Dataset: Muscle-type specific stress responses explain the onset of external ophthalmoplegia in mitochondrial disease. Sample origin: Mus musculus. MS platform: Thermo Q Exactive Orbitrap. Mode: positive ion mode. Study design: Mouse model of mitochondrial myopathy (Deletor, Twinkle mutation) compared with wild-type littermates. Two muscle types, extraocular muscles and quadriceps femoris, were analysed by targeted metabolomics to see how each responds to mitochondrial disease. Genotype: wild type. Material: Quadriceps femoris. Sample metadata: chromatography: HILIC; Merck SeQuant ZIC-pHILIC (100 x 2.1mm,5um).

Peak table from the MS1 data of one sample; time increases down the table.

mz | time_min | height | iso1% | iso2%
144.982 | 9.70 | 2.1e5 | - | -
202.180 | 9.70 | 2.0e5 | - | -
364.117 | 9.70 | 1.9e5 | - | -
448.229 | 9.70 | 1.8e5 | - | -
180.878 | 9.70 | 1.5e5 | - | -
174.896 | 9.70 | 1.4e5 | - | -
480.741 | 9.72 | 1.9e5 | - | -
176.938 | 9.72 | 1.9e5 | - | -
329.005 | 9.72 | 1.7e5 | - | -
177.069 | 9.74 | 8.5e5 | - | -
148.043 | 9.74 | 4.1e5 | - | -
277.095 | 9.74 | 2.9e5 | - | -
176.863 | 9.74 | 2.2e5 | - | -
268.140 | 9.74 | 1.7e5 | - | -
204.123 | 9.74 | 1.4e5 | - | -
326.253 | 9.74 | 1.4e5 | - | -
83.060 | 9.76 | 2.6e6 | - | -
439.802 | 9.76 | 1.3e6 | - | -
395.812 | 9.76 | 8.7e5 | - | -
203.223 | 9.76 | 7.8e5 | - | -
219.027 | 9.76 | 6.0e5 | - | -
358.948 | 9.76 | 5.4e5 | - | -
441.800 | 9.76 | 4.7e5 | - | -
239.139 | 9.76 | 3.9e5 | - | -
539.758 | 9.76 | 3.8e5 | - | -
601.758 | 9.76 | 3.1e5 | - | -
404.100 | 9.76 | 2.6e5 | - | -
86.096 | 9.76 | 2.2e5 | - | -
236.149 | 9.76 | 2.1e5 | - | -
69.045 | 9.76 | 2.0e5 | - | -
327.008 | 9.76 | 1.4e5 | - | -
259.898 | 9.78 | 2.4e6 | - | -
283.879 | 9.78 | 1.6e6 | - | -
401.846 | 9.78 | 1.6e6 | - | -
341.844 | 9.78 | 1.4e6 | - | -
247.140 | 9.78 | 1.0e6 | - | -
301.890 | 9.78 | 8.7e5 | - | -
502.816 | 9.78 | 8.4e5 | - | -
230.922 | 9.78 | 7.7e5 | - | -
501.803 | 9.78 | 7.4e5 | - | -
